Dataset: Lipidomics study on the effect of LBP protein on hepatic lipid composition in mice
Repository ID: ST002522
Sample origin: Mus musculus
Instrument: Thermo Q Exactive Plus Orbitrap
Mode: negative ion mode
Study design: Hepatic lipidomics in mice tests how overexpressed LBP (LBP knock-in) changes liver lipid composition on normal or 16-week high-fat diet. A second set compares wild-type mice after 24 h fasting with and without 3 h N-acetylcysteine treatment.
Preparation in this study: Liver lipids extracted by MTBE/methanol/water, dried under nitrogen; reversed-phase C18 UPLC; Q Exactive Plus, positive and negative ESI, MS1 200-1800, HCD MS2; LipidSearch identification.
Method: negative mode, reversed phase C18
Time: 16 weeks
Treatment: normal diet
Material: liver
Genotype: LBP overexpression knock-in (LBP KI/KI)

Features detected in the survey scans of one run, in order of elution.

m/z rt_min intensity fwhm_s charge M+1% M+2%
474.8499 20.87 6.4e4 22 - - -
228.9618 20.87 5.6e4 29 - - -
324.9060 20.87 4.7e4 14 - - -
248.0547 20.87 4.7e4 12 - - -
513.3401 20.87 4.3e4 69 - - -
792.7904 20.89 1.1e5 21 - - -
724.8056 20.89 1.1e5 32 - - -
796.7951 20.89 1.0e5 30 - - -
546.8360 20.89 1.0e5 36 - - -
676.7931 20.89 8.5e4 29 - - -
672.7936 20.89 7.6e4 28 - - -
854.7588 20.89 7.5e4 22 - - -
696.8568 20.89 6.9e4 29 - - -
386.8567 20.89 5.7e4 39 - - -
215.0236 20.89 5.1e4 18 - - -
406.8633 20.89 5.1e4 25 - - -
642.8377 20.89 4.3e4 5 - - -
352.9097 20.89 4.0e4 26 - - -
870.7356 20.89 4.0e4 19 - - -
660.8201 20.91 2.0e5 39 - - -
728.8070 20.91 1.3e5 30 - - -
443.8279 20.91 8.0e4 12 - - -
255.1220 20.91 4.9e4 108 - - -
266.1498 20.91 4.8e4 11 - - -
289.1274 20.91 4.5e4 38 - - -
479.8658 20.91 4.0e4 17 - - -
316.8724 20.93 8.8e4 43 - - -
215.8359 20.93 4.1e4 45 - - -
398.8838 20.93 3.8e4 22 - - -
527.3556 20.96 4.1e4 43 - - -
734.7628 20.98 5.7e4 18 - - -
373.8605 20.98 4.6e4 48 - - -
300.9083 20.98 3.9e4 41 - - -
560.8828 21.00 1.1e5 51 1 25 -
702.8081 21.00 8.2e4 55 - - -
468.8319 21.00 7.9e4 33 - - -
605.8417 21.00 6.1e4 29 - - -
272.9571 21.00 5.2e4 45 - - -
588.8347 21.03 6.2e4 32 - - -
750.7348 21.03 4.2e4 12 - - -
790.7774 21.05 5.1e4 24 - - -
582.8049 21.05 4.3e4 12 - - -
786.7734 21.07 5.3e4 52 - - -
255.1946 21.07 4.2e4 112 - - -
318.7457 21.07 3.7e4 21 - - -
802.7489 21.09 5.1e4 24 - - -
534.8836 21.09 4.2e4 104 - - -
532.8396 21.09 3.7e4 36 - - -
232.9206 21.16 5.5e4 62 - - -
472.8307 21.19 2.2e5 8 - - -
225.8955 21.19 2.2e5 10 - - -
540.8178 21.19 1.5e5 32 - - -
349.8641 21.19 1.2e5 7 - - -
266.1496 21.19 8.4e4 11 - - -
404.8430 21.19 8.3e4 13 - - -
233.9285 21.19 6.0e4 10 - - -
340.8334 21.19 5.8e4 16 - - -
565.8490 21.19 3.9e4 19 - - -
253.1063 21.26 3.8e4 116 - - -
317.9150 21.28 3.7e4 48 - - -
217.1058 21.30 4.2e4 38 - - -
690.7756 21.30 4.2e4 10 - - -
534.8007 21.33 6.9e4 25 - - -
425.9104 21.33 4.1e4 39 - - -
226.8086 21.33 3.8e4 23 - - -
215.0237 21.35 5.2e4 36 - - -
802.7497 21.44 4.2e4 26 - - -
854.7644 21.44 4.0e4 12 - - -
848.7450 21.44 3.8e4 30 - - -
398.9095 21.46 5.8e4 143 - - -
239.1271 21.49 5.0e4 89 - - -
656.8206 21.49 4.3e4 22 - - -
231.1220 21.51 3.8e4 18 - - -
576.7982 21.55 5.9e4 7 - - -
282.2501 21.55 3.7e4 48 - - -
214.9982 21.58 1.0e5 106 - - -
225.1477 21.58 3.7e4 45 - - -
327.2519 21.62 4.7e4 47 - - -
336.8564 21.65 2.0e5 6 - - -
390.8687 21.65 1.5e5 21 1 27 -
229.8725 21.65 1.4e5 6 - - -
307.8540 21.65 1.3e5 10 - - -
272.7959 21.65 1.2e5 6 - - -
472.8307 21.65 1.2e5 8 - - -
219.8435 21.65 1.2e5 10 - - -
270.7990 21.65 1.1e5 6 - - -
285.9066 21.65 1.0e5 7 - - -
226.8081 21.65 9.0e4 8 - - -
443.8282 21.65 8.7e4 7 - - -
228.8062 21.65 7.9e4 7 - - -
207.9169 21.65 7.0e4 7 - - -
225.9582 21.65 5.7e4 21 - - -
207.9741 21.65 4.9e4 11 - - -
573.7859 21.65 4.7e4 43 - - -
362.7340 21.65 4.5e4 38 - - -
205.0237 21.65 4.5e4 48 - - -
231.8693 21.65 3.7e4 17 - - -
270.7492 21.67 9.6e4 5 - - -
268.7512 21.67 8.0e4 6 - - -
214.9923 21.69 5.0e4 26 - - -
214.9515 21.69 4.1e4 22 - - -
271.1533 21.69 3.9e4 76 - - -
764.7794 21.71 5.5e4 21 - - -
305.8735 21.71 3.7e4 29 - - -
796.7333 21.74 5.5e4 38 - - -
215.9861 21.74 3.9e4 25 - - -
249.1477 21.76 4.1e4 14 - - -
536.8190 21.76 4.0e4 29 - - -
700.7996 21.76 3.7e4 34 - - -
770.7956 21.78 4.0e4 26 - - -
648.7858 21.78 3.7e4 15 - - -
660.7602 21.83 4.8e4 29 - - -
606.8130 21.88 3.8e4 12 - - -
207.9742 21.90 4.0e4 32 - - -
262.7670 21.92 2.1e5 6 - - -
260.7700 21.92 2.1e5 6 - - -
252.7759 21.92 1.7e5 6 - - -
254.7729 21.92 1.3e5 4 - - -
270.7493 21.92 1.2e5 6 - - -
264.7648 21.92 1.2e5 6 - - -
219.8435 21.92 1.0e5 8 - - -
225.8955 21.92 1.0e5 6 - - -
239.9477 21.92 9.1e4 7 - - -
268.7511 21.92 6.7e4 19 - - -
493.8159 21.94 3.7e4 31 - - -
656.8215 21.99 5.7e4 30 - - -
622.8532 21.99 5.7e4 119 - - -
472.3334 21.99 4.4e4 25 - - -
513.3763 21.99 4.3e4 8 - - -
241.1790 21.99 4.2e4 85 - - -
592.7730 22.01 5.8e4 45 - - -
632.8145 22.01 4.7e4 14 - - -
295.1892 22.01 3.9e4 21 - - -
728.7472 22.01 3.8e4 12 - - -
356.7003 22.01 3.7e4 25 - - -
306.8564 22.04 3.7e4 26 - - -
505.7984 22.08 4.2e4 63 - - -
254.7729 22.10 1.1e5 8 - - -
225.8955 22.10 9.6e4 8 - - -
262.8045 22.10 5.4e4 12 - - -
233.9286 22.10 4.2e4 14 - - -
816.7910 22.13 4.0e4 38 - - -
848.7465 22.15 4.7e4 26 - - -
790.7792 22.15 4.1e4 64 - - -
492.6136 22.15 4.0e4 75 - - -
262.8780 22.17 4.6e4 51 - - -
281.1739 22.17 4.4e4 97 - - -
508.8132 22.20 4.3e4 36 - - -
464.8751 22.20 4.1e4 9 - - -
534.7999 22.22 8.1e4 4 - - -
466.8133 22.22 6.1e4 11 - - -
321.8870 22.22 4.5e4 102 - - -
670.7764 22.22 4.3e4 21 - - -
338.8568 22.22 4.3e4 11 - - -
318.8892 22.22 4.2e4 48 - - -
476.8565 22.29 6.9e4 35 - - -
418.8916 22.29 5.5e4 37 - - -
321.9019 22.29 4.1e4 127 - - -
395.9058 22.31 4.5e4 43 - - -
279.8548 22.31 4.4e4 70 - - -
308.9327 22.31 4.3e4 35 - - -
301.5410 22.31 3.7e4 45 - - -
599.8251 22.33 3.8e4 15 - - -
674.8001 22.35 4.9e4 73 - - -
573.7868 22.35 3.9e4 23 - - -
262.1358 22.35 3.8e4 22 - - -
309.1688 22.38 4.1e4 55 - - -
362.7341 22.38 3.8e4 37 - - -
215.9858 22.40 3.7e4 22 - - -
854.7610 22.42 6.3e4 11 - - -
215.0671 22.42 3.9e4 16 - - -
376.9013 22.42 3.7e4 11 - - -
520.8277 22.45 4.1e4 30 - - -
275.1482 22.45 3.8e4 90 - - -
373.9023 22.47 6.0e4 40 - - -
396.8655 22.49 5.2e4 147 - - -
463.8494 22.49 3.9e4 27 - - -
534.8372 22.49 3.7e4 19 - - -
466.8966 22.51 4.5e4 29 - - -
493.8157 22.51 4.2e4 57 - - -
215.0237 22.51 3.9e4 19 - - -
259.9319 22.54 4.2e4 30 - - -
376.8894 22.58 4.2e4 83 - - -
648.7864 22.60 4.4e4 65 - - -
534.8000 22.60 4.4e4 19 - - -
768.7874 22.63 5.1e4 131 - - -
724.8048 22.63 4.2e4 23 - - -
392.8930 22.63 4.1e4 67 - - -
322.8415 22.67 3.7e4 18 - - -
330.8752 22.69 4.9e4 70 - - -
336.9395 22.69 4.2e4 23 - - -
207.1009 22.69 3.7e4 18 - - -
758.7616 22.72 4.4e4 12 - - -
515.8929 22.74 4.0e4 51 - - -
283.1533 22.74 3.9e4 49 - - -
259.9318 22.76 4.3e4 27 - - -
301.5406 22.76 4.1e4 23 - - -
346.0155 22.78 4.0e4 22 - - -
501.8566 22.81 6.2e4 18 - - -
215.0236 22.83 5.7e4 11 - - -
608.8084 22.85 4.2e4 16 - - -
712.7721 22.88 7.3e4 32 - - -
692.7784 22.88 3.7e4 18 - - -
268.7511 22.88 3.7e4 20 - - -
494.6141 22.90 4.3e4 16 - - -
205.0237 22.90 4.1e4 47 - - -
386.8566 22.90 3.9e4 39 - - -
354.7020 22.92 3.9e4 57 - - -
243.0856 22.94 4.5e4 112 - - -
308.9329 22.96 4.7e4 18 - - -
622.7878 22.96 4.6e4 12 - - -
466.8972 22.96 4.1e4 24 - - -
770.7957 22.96 3.7e4 38 - - -
214.9923 22.99 4.7e4 18 - - -
534.7999 23.06 5.5e4 49 - - -
536.8190 23.06 3.7e4 23 - - -
718.8513 23.14 4.2e4 42 - - -
336.9391 23.17 4.2e4 47 - - -
475.8055 23.17 4.1e4 94 - - -
848.7457 23.21 4.4e4 46 - - -
784.7596 23.26 3.8e4 18 - - -
256.8614 23.30 3.8e4 43 - - -
301.5444 23.33 4.4e4 14 - - -
231.0028 23.35 4.0e4 6 - - -
215.8358 23.35 3.8e4 47 - - -
258.9498 23.37 3.8e4 42 - - -
253.1426 23.37 3.8e4 27 - - -
606.8131 23.44 4.0e4 33 - - -
624.8652 23.49 4.5e4 39 - - -
215.0236 23.51 4.3e4 23 - - -
207.9742 23.51 4.3e4 31 - - -
360.8785 23.53 4.2e4 10 - - -
802.7510 23.53 4.0e4 35 - - -
373.8604 23.53 4.0e4 23 - - -
225.0750 23.55 3.8e4 11 - - -
215.9857 23.58 4.1e4 60 - - -
316.0341 23.58 3.8e4 41 - - -
340.8332 23.60 4.2e4 10 - - -
373.9023 23.62 5.0e4 45 - - -
307.8538 23.71 4.5e4 37 - - -
223.0958 23.76 3.9e4 26 - - -
